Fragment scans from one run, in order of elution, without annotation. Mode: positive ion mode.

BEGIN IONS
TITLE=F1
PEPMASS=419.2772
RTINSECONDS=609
155.066 5
214.918 6
271.318 5
288.960 6
290.288 6
293.137 10
333.162 5
351.136 6
383.827 5
388.151 5
402.131 5
405.322 5
417.344 6
419.278 100
END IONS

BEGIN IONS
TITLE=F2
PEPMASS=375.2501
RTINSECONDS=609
154.944 7
158.925 8
196.183 9
217.884 10
220.944 10
241.926 9
270.306 9
278.003 8
296.194 10
297.926 8
299.990 8
311.322 9
355.269 9
375.250 100
END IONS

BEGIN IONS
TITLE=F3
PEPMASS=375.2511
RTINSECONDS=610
136.019 7
153.005 9
184.069 7
249.104 6
272.825 6
314.025 9
314.872 8
319.953 7
336.111 9
338.007 10
346.075 9
366.097 8
373.022 7
375.250 100
END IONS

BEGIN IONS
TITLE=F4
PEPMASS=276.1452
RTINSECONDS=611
116.052 26
119.081 13
123.115 13
134.949 15
140.899 14
163.145 12
168.920 15
172.116 100
173.117 24
184.891 14
193.901 12
203.926 15
204.091 15
276.144 72
END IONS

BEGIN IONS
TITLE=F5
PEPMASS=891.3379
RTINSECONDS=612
270.315 65
271.320 11
540.007 4
541.011 2
622.027 100
623.030 13
624.031 3
719.239 2
END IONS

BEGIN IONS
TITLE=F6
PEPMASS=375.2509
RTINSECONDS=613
98.032 5
127.037 3
179.007 3
207.064 3
227.893 3
249.114 4
273.855 3
274.926 4
295.194 3
308.964 3
334.882 4
346.201 3
373.241 3
375.250 100
END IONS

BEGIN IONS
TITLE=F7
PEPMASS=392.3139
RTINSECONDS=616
217.925 12
229.917 12
235.030 12
240.017 12
319.956 13
331.221 12
331.946 12
332.922 12
346.953 12
350.007 11
353.253 11
358.717 12
369.762 12
392.313 100
END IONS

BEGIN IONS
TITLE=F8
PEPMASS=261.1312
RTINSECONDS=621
90.974 15
136.940 13
162.919 7
172.119 12
173.118 14
192.932 10
197.006 11
203.141 21
212.080 13
220.170 10
222.176 14
259.094 9
259.284 11
261.131 100
END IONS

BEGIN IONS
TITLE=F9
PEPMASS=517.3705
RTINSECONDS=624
235.130 11
304.929 10
307.866 10
330.902 11
370.156 12
385.173 12
429.323 12
448.805 12
452.848 11
453.425 13
479.312 11
496.797 15
508.586 10
517.369 100
END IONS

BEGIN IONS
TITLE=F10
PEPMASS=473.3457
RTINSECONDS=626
155.068 10
205.119 8
306.026 11
327.242 11
340.937 10
348.289 9
364.404 9
385.869 10
400.329 9
429.933 9
445.228 9
451.266 9
471.113 9
473.345 100
END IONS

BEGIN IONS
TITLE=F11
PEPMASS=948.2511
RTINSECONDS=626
301.215 9
323.200 19
325.213 21
327.228 100
328.232 38
329.249 14
330.245 8
338.124 8
343.226 8
373.014 9
622.799 8
644.008 18
746.771 9
850.703 8
END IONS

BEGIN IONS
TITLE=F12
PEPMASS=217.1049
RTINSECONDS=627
129.958 8
136.923 17
147.000 11
184.107 12
188.147 10
200.068 11
205.855 10
215.114 9
217.105 100
END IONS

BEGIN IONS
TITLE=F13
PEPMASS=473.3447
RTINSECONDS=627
163.110 14
191.991 15
193.984 20
252.047 15
262.997 15
306.021 21
327.228 13
393.068 16
395.399 18
417.761 13
426.721 21
435.327 14
471.238 14
473.341 100
END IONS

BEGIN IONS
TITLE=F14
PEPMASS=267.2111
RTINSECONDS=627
131.093 48
155.088 100
156.092 46
161.014 52
193.912 49
194.084 45
197.130 59
198.133 46
208.171 53
212.927 51
216.108 48
221.148 65
223.146 51
228.967 50
END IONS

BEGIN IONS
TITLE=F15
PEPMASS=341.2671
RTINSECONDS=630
104.106 11
151.071 13
159.078 13
172.982 12
181.076 17
192.960 13
200.981 11
207.100 15
233.951 11
258.946 11
269.887 12
287.133 12
293.129 15
341.265 100
END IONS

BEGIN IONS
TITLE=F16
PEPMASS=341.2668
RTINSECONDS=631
136.112 7
146.110 8
161.098 7
163.079 7
193.887 9
207.899 7
254.247 8
265.125 8
276.959 10
279.063 7
281.311 13
282.347 7
298.225 8
341.265 100
END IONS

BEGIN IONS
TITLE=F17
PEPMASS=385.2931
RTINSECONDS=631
138.060 10
229.923 10
232.926 10
264.067 10
322.925 11
324.210 10
326.206 16
331.949 14
353.100 12
361.016 10
361.190 10
376.230 14
383.339 10
385.292 100
END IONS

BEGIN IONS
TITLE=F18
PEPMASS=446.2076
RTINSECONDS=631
239.123 17
343.167 33
344.175 18
345.181 17
358.178 19
403.300 19
412.485 17
414.182 51
416.156 24
418.227 21
426.316 26
428.207 19
432.189 36
446.208 100
END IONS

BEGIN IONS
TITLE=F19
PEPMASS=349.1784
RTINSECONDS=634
101.947 9
116.054 8
216.105 11
218.860 8
228.083 10
244.963 10
246.929 7
264.957 10
269.188 9
269.904 10
302.876 8
347.142 8
347.256 16
349.177 100
END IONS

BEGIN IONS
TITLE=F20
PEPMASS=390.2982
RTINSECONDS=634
135.929 8
193.887 8
217.018 9
269.064 8
271.994 8
287.936 9
289.210 10
320.990 9
329.002 10
338.997 9
348.023 11
357.999 13
371.259 8
390.297 100
END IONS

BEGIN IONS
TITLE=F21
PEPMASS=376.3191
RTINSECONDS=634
129.066 9
150.136 13
157.089 11
167.987 9
232.944 9
253.151 9
271.154 12
285.997 12
295.899 10
325.082 9
326.184 11
331.109 10
343.189 9
376.316 100
END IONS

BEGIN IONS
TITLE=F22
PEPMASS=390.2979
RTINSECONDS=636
116.056 7
166.903 6
167.040 9
200.877 7
207.985 6
265.196 6
300.984 8
329.250 7
348.998 7
360.135 7
361.216 9
371.244 8
371.754 8
390.295 100
END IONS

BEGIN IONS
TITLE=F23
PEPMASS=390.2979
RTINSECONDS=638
149.020 10
171.949 6
276.823 6
286.293 7
322.993 7
331.000 8
331.217 7
344.045 7
350.852 6
352.722 8
358.020 6
360.029 8
371.275 6
390.295 100
END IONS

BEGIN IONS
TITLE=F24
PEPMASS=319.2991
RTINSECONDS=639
101.951 68
116.056 62
145.063 61
161.065 100
161.128 85
194.941 71
202.955 62
243.181 94
255.175 49
265.086 88
301.227 85
305.225 74
310.143 58
319.294 74
END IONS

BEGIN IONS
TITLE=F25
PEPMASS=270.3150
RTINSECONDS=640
121.101 11
145.099 8
146.106 12
158.925 11
159.113 13
185.123 11
187.152 10
211.987 12
212.974 13
226.223 8
228.224 14
253.220 15
270.315 100
END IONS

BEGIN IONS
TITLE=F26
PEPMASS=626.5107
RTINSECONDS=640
322.271 26
323.274 30
324.277 22
325.218 7
325.274 3
326.217 3
327.229 100
328.233 25
329.208 4
329.243 6
468.895 3
476.993 3
623.032 22
624.031 7
END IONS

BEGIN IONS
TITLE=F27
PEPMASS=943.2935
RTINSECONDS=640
216.916 9
322.269 100
323.277 26
382.954 8
461.833 9
522.981 11
577.083 8
577.896 8
599.124 8
611.719 10
644.009 11
649.192 9
734.056 9
904.225 8
END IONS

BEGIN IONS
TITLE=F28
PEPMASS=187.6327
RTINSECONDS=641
97.992 100
100.017 37
115.957 31
118.940 29
119.936 28
133.108 37
134.095 35
141.983 37
145.933 29
149.119 40
158.101 30
161.948 30
170.121 43
179.126 85
END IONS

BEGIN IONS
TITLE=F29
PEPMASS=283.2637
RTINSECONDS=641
117.983 11
124.022 14
128.064 18
143.879 12
151.032 16
154.162 14
157.104 11
169.101 14
175.108 16
199.107 11
240.048 15
241.162 14
250.079 12
283.264 100
END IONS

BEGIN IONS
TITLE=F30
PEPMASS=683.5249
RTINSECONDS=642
326.237 15
338.237 100
339.241 12
344.247 13
356.248 54
357.253 9
374.257 10
384.242 46
385.248 15
386.241 11
387.243 8
637.519 21
638.522 15
683.525 95
END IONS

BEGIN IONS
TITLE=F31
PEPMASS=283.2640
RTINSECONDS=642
95.083 11
143.083 7
154.127 10
173.105 10
199.115 7
223.148 12
253.094 9
267.210 9
268.301 9
270.149 9
273.173 10
273.223 12
281.182 11
283.262 100
END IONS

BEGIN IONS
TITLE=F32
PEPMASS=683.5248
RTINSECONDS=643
308.221 14
322.269 9
326.235 14
338.236 86
339.239 24
356.245 61
357.249 13
384.242 71
385.246 18
386.243 20
402.254 14
637.517 35
638.523 19
683.520 100
END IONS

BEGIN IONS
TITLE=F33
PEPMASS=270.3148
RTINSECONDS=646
96.961 14
120.089 12
135.081 29
151.946 13
156.962 13
157.101 14
159.113 12
174.106 14
177.065 17
187.149 13
201.004 15
227.176 13
233.054 12
270.314 100
END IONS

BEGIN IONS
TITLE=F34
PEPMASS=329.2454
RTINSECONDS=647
188.865 15
209.094 13
235.940 14
236.163 11
271.239 14
283.133 21
286.308 39
287.312 18
304.231 13
304.957 11
310.312 10
327.227 100
327.332 13
329.243 32
END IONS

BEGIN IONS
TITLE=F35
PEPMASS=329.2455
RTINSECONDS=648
165.085 12
168.948 9
168.995 11
194.933 10
198.907 9
207.119 11
217.089 15
260.987 9
266.917 9
271.239 10
278.943 16
286.313 21
327.230 77
329.244 100
END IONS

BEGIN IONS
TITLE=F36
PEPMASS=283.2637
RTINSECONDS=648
95.083 78
115.964 100
148.941 88
159.111 85
160.984 100
169.106 84
177.163 91
180.985 87
195.968 99
196.211 90
198.216 76
208.941 75
211.142 79
243.253 75
END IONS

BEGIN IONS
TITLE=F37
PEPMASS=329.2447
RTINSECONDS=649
101.955 11
131.928 14
133.087 10
149.133 9
217.100 11
255.226 9
257.092 8
261.135 8
262.146 11
287.311 9
289.159 8
298.995 12
327.228 39
329.244 100
END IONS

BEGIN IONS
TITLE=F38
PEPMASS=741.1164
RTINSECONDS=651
172.114 100
173.111 14
184.072 16
359.829 14
401.025 25
402.036 16
421.027 14
426.811 13
430.825 16
439.118 13
439.264 15
484.204 17
739.107 66
741.107 50
END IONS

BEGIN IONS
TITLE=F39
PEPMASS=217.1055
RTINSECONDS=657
122.029 11
134.949 7
148.992 8
149.067 7
151.047 5
173.133 9
174.993 15
199.115 14
204.117 10
207.056 8
214.918 8
217.103 100
END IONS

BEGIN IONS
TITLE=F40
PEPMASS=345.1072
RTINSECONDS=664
96.940 5
156.139 41
157.140 10
231.213 5
231.976 6
300.118 7
304.912 5
317.197 5
326.206 5
329.272 5
338.117 7
343.230 7
343.259 5
345.107 100
END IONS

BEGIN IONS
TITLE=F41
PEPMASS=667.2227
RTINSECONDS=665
156.139 15
157.142 3
327.224 2
345.106 100
346.109 29
347.106 12
348.103 3
END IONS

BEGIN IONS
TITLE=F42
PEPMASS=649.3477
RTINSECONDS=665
156.138 9
157.141 9
168.938 10
271.223 10
289.248 8
325.182 8
329.235 9
345.106 100
346.107 26
350.241 8
375.960 9
512.891 8
555.771 9
623.714 8
END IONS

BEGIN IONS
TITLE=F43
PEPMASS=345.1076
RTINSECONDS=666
100.074 3
132.982 2
156.138 26
157.142 3
159.116 2
229.139 2
243.967 2
254.936 2
285.913 3
303.173 2
315.918 2
340.738 3
343.215 3
345.106 100
END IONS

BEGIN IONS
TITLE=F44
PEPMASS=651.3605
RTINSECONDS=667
100.072 11
107.971 12
156.136 24
306.140 13
329.236 18
330.247 16
343.274 12
345.105 100
346.104 21
347.104 19
395.926 12
430.854 14
470.811 13
649.456 12
END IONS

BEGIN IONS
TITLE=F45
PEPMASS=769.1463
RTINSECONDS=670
128.144 8
172.117 51
210.074 6
229.964 19
270.023 9
288.032 8
415.034 6
417.040 6
418.042 7
471.104 100
472.106 34
473.101 77
474.108 27
475.094 23
END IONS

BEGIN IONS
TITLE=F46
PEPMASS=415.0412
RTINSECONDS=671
116.054 28
117.055 26
196.988 14
204.084 15
210.074 22
218.073 18
229.969 44
231.969 20
239.967 20
321.211 25
331.207 15
339.934 15
368.909 14
415.036 100
END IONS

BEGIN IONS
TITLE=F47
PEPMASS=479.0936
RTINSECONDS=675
116.054 6
172.116 7
228.083 13
243.033 11
273.897 6
273.996 100
274.999 14
285.193 7
287.315 7
320.120 6
336.976 6
375.102 19
449.737 6
479.088 29
END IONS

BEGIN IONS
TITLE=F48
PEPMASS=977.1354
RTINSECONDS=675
229.969 9
231.967 7
285.022 5
339.092 10
415.038 100
416.042 26
417.038 50
418.037 7
419.034 6
519.032 37
520.039 10
521.029 18
522.028 9
523.024 6
END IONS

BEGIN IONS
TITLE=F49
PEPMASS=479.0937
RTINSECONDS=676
116.049 8
172.118 7
172.158 7
210.836 7
228.087 16
230.080 7
273.995 100
275.000 11
275.991 25
306.969 7
337.012 8
441.130 7
477.333 9
479.094 56
END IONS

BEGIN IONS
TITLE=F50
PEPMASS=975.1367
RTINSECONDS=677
208.070 7
229.969 14
231.967 6
266.008 6
339.094 11
415.039 100
416.043 33
417.036 51
418.036 9
519.028 31
520.032 12
521.031 22
522.036 8
644.011 6
END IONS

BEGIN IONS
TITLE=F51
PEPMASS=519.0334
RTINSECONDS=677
103.885 17
204.090 15
208.077 25
209.085 15
229.968 57
231.964 31
233.075 15
239.963 15
270.322 14
366.207 19
415.037 79
416.038 65
417.034 100
418.030 31
END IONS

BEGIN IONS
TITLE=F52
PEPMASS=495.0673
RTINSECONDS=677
140.154 52
154.088 45
229.178 59
233.844 56
236.937 57
242.062 54
242.849 45
289.968 100
302.131 47
369.750 50
460.120 53
479.321 49
491.180 47
495.062 45
END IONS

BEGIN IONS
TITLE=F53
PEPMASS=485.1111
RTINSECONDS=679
166.125 12
173.080 20
221.184 11
236.038 10
246.857 10
279.090 12
296.934 12
301.077 11
327.253 10
332.904 13
351.277 13
426.326 12
433.506 13
485.113 100
END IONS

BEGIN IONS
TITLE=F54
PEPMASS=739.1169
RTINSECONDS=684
116.052 28
118.051 8
172.114 100
173.121 16
184.074 9
400.197 9
401.023 73
402.027 15
403.021 26
404.016 7
405.030 7
419.037 11
421.032 8
739.117 63
END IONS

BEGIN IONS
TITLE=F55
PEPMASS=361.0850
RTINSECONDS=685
107.967 3
116.052 28
117.053 3
118.050 4
135.002 4
162.901 3
172.115 100
172.885 3
173.118 9
174.110 4
256.059 3
285.947 4
319.732 3
361.083 15
END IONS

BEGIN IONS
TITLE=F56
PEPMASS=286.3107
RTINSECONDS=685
119.090 7
159.076 7
171.117 6
172.020 7
178.985 7
187.108 7
188.926 8
201.887 8
241.969 6
267.215 8
269.227 8
274.098 6
284.290 7
286.309 100
END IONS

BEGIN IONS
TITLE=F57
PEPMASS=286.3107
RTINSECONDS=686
125.128 6
143.079 6
145.119 6
148.116 6
149.097 8
163.105 6
187.067 7
187.176 7
189.164 7
229.154 7
243.160 6
245.141 7
269.223 7
286.310 100
END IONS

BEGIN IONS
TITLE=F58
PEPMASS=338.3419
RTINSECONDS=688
135.118 13
172.114 100
173.117 13
203.875 12
237.048 16
246.073 13
260.049 12
297.309 13
298.937 15
305.242 13
310.263 14
321.325 14
323.047 12
338.341 33
END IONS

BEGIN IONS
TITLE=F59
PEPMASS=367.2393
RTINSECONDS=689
116.053 4
197.053 4
230.902 4
275.887 4
285.890 5
310.214 5
327.221 5
327.243 6
328.233 5
329.233 4
340.878 4
345.068 4
365.131 14
367.239 100
END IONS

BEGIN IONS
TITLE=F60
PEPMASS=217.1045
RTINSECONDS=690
100.990 7
133.927 8
135.926 11
158.938 7
174.993 12
176.005 9
179.921 9
183.101 11
189.123 8
196.905 6
198.961 9
199.070 10
214.910 7
217.103 100
END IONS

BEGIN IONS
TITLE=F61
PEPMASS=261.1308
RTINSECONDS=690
117.957 11
130.965 13
144.011 15
172.111 11
178.972 8
203.145 12
215.140 15
217.138 16
220.962 10
221.157 11
236.950 13
239.912 11
259.231 9
261.130 100
END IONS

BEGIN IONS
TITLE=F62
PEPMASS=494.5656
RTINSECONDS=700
148.024 14
194.112 11
270.319 11
278.947 11
281.889 12
284.247 10
318.144 12
410.334 17
412.862 11
464.682 14
469.326 11
492.371 12
492.460 17
494.566 100
END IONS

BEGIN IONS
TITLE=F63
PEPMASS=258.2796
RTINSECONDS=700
119.083 29
121.026 25
121.061 19
122.073 19
150.126 30
154.944 19
159.133 22
177.063 27
197.009 18
206.890 17
210.007 22
235.146 27
254.959 17
258.276 100
END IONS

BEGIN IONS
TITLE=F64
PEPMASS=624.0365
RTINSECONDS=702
269.935 2
291.930 2
331.953 4
351.960 3
393.974 6
413.979 4
415.973 3
455.988 7
475.995 4
477.991 7
540.004 16
558.013 5
622.030 100
624.036 4
END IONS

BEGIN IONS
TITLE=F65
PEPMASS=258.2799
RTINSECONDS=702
97.103 48
104.930 43
125.030 46
160.989 51
174.990 41
197.115 51
212.959 42
214.921 41
217.154 46
229.190 38
234.149 51
240.276 24
256.261 46
258.277 100
END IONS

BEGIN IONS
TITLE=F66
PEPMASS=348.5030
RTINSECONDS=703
180.092 13
194.933 11
201.004 14
253.135 13
282.274 11
304.141 12
309.221 100
310.220 21
310.251 17
315.749 14
327.084 13
327.229 17
328.232 12
336.144 13
END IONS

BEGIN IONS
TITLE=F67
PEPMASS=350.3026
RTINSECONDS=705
133.165 7
162.917 7
168.936 6
184.077 6
264.270 7
309.216 100
310.224 35
311.221 6
312.240 7
317.274 6
327.229 26
328.227 14
348.192 6
350.302 23
END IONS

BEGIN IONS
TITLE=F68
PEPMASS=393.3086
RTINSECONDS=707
100.978 8
149.029 7
200.947 6
226.217 22
282.273 7
283.244 8
296.146 7
328.997 8
330.997 7
348.998 8
371.275 8
381.285 9
391.377 7
393.308 100
END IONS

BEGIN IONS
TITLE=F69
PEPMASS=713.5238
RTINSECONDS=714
321.209 2
337.270 3
339.220 3
357.231 3
381.231 25
382.233 5
399.193 3
399.241 100
400.244 21
401.246 5
417.251 29
418.255 8
713.528 2
END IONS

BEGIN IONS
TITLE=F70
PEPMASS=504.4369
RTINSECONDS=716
328.319 13
331.774 16
340.777 12
341.276 13
347.294 20
347.796 25
348.301 9
349.776 9
354.267 8
355.267 11
356.300 26
366.268 35
384.280 14
504.433 100
END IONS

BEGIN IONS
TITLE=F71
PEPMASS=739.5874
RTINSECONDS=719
184.075 11
350.300 16
354.268 21
355.274 17
366.268 100
367.271 36
384.277 68
385.282 14
412.271 75
413.268 30
414.274 30
693.576 18
694.575 12
739.589 63
END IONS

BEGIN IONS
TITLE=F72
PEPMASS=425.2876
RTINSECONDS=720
100.118 13
167.068 13
202.035 10
221.225 11
231.216 13
301.129 11
350.301 23
372.284 10
383.222 12
387.277 13
413.225 10
422.281 13
423.375 25
425.284 100
END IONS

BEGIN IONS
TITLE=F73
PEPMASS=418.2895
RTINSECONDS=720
137.096 6
163.021 6
268.959 6
269.074 6
269.227 5
299.281 7
338.292 6
350.189 7
350.302 100
351.301 17
386.901 6
399.764 9
415.291 6
416.249 6
END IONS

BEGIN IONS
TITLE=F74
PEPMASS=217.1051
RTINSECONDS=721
130.924 5
130.963 6
134.939 5
136.112 5
159.091 5
167.124 6
183.972 5
186.124 9
189.109 6
191.057 6
195.128 5
203.171 15
205.161 6
217.105 100
END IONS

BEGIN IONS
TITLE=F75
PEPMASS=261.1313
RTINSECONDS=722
115.964 5
123.942 4
129.983 5
173.008 5
176.936 6
222.185 11
222.898 7
233.127 6
238.837 9
259.272 7
261.130 100
END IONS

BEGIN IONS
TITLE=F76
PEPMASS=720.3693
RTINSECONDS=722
116.052 9
118.047 5
172.115 33
173.115 3
174.114 4
184.071 3
188.966 3
204.087 6
227.075 2
350.301 25
351.305 8
393.056 100
394.058 15
395.051 17
END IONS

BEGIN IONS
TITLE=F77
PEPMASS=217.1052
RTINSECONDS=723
129.990 11
135.106 8
173.113 13
200.001 10
215.093 6
217.103 100
END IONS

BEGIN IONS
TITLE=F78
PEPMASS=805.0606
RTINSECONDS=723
116.053 30
172.115 66
173.117 18
174.108 7
184.074 8
432.995 100
433.999 29
434.995 57
435.995 19
436.988 12
439.132 20
471.104 31
472.107 7
473.103 25
END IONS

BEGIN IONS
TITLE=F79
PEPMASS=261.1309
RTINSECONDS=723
143.996 9
150.129 6
168.992 7
174.990 4
203.140 17
203.179 6
215.169 6
222.182 8
232.146 11
238.100 8
246.120 8
258.277 7
259.276 6
261.130 100
END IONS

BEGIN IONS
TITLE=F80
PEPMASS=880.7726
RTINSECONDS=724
208.085 5
301.001 6
309.208 6
322.861 5
350.262 14
350.302 100
351.312 18
352.319 6
553.254 10
553.457 58
554.461 30
555.465 9
556.827 6
748.676 6
END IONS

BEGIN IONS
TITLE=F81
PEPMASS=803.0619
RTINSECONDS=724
116.054 22
172.116 96
173.118 27
432.996 100
433.998 15
434.993 55
435.998 19
436.987 17
470.038 10
471.103 37
473.103 17
475.104 11
477.331 15
478.424 14
END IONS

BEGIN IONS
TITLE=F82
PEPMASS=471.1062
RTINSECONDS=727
116.052 21
118.944 10
121.101 11
135.002 13
172.115 31
175.140 10
197.006 15
314.208 10
328.323 13
426.815 10
431.015 15
431.987 10
469.253 10
471.103 100
END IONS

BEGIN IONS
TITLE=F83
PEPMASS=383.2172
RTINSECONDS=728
116.054 18
156.145 10
172.115 100
173.118 31
174.108 11
181.014 8
201.930 10
214.248 7
334.151 8
341.010 8
343.027 8
356.692 8
360.264 9
383.215 99
END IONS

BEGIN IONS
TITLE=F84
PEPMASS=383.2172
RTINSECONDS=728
108.043 2
116.052 30
117.053 4
156.133 2
157.141 2
172.115 97
173.118 10
174.112 5
187.146 2
192.957 2
269.162 3
297.181 2
373.256 2
383.216 100
END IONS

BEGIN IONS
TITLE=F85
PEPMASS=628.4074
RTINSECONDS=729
123.064 15
178.052 12
265.255 14
275.203 12
318.957 13
322.264 12
350.301 13
472.107 13
473.102 15
582.465 13
617.413 15
625.908 12
626.351 12
628.408 100
END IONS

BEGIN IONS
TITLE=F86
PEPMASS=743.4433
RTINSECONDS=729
116.053 14
156.140 3
172.116 56
173.120 5
184.073 3
237.106 3
243.936 3
383.216 100
384.219 25
385.211 15
435.811 3
578.744 3
603.551 3
604.813 3
END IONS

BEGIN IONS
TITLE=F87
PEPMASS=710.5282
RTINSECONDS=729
116.053 13
135.001 4
156.138 5
172.088 5
172.114 55
174.110 6
175.148 5
350.314 5
351.302 6
383.216 100
384.221 25
385.209 21
399.199 5
464.755 5
END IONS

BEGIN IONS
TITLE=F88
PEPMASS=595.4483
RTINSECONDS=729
150.126 11
166.094 11
309.218 100
310.221 35
311.233 23
313.320 9
322.239 9
327.225 35
328.236 16
329.247 9
331.214 10
337.868 9
500.753 12
513.887 9
END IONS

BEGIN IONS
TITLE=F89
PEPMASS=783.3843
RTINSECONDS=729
116.053 31
156.138 23
172.115 71
184.072 26
423.153 39
424.152 20
425.152 34
441.128 22
471.100 27
494.565 35
636.493 17
781.516 14
781.811 22
783.374 100
END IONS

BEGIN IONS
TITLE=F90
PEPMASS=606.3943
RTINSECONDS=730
173.118 10
177.113 10
292.976 9
316.803 9
334.085 13
353.957 11
383.195 9
394.272 11
464.313 9
551.608 9
590.447 9
604.368 9
604.524 55
606.397 100
END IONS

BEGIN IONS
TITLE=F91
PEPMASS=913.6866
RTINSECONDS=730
116.052 21
117.055 15
158.959 14
172.116 39
247.017 14
294.938 14
369.379 16
383.216 100
384.216 25
385.215 17
386.213 20
615.975 13
616.197 14
644.021 13
END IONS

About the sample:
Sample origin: Streptococcus vestibularis
Instrument: maXis
Material: biofilm extract
Title: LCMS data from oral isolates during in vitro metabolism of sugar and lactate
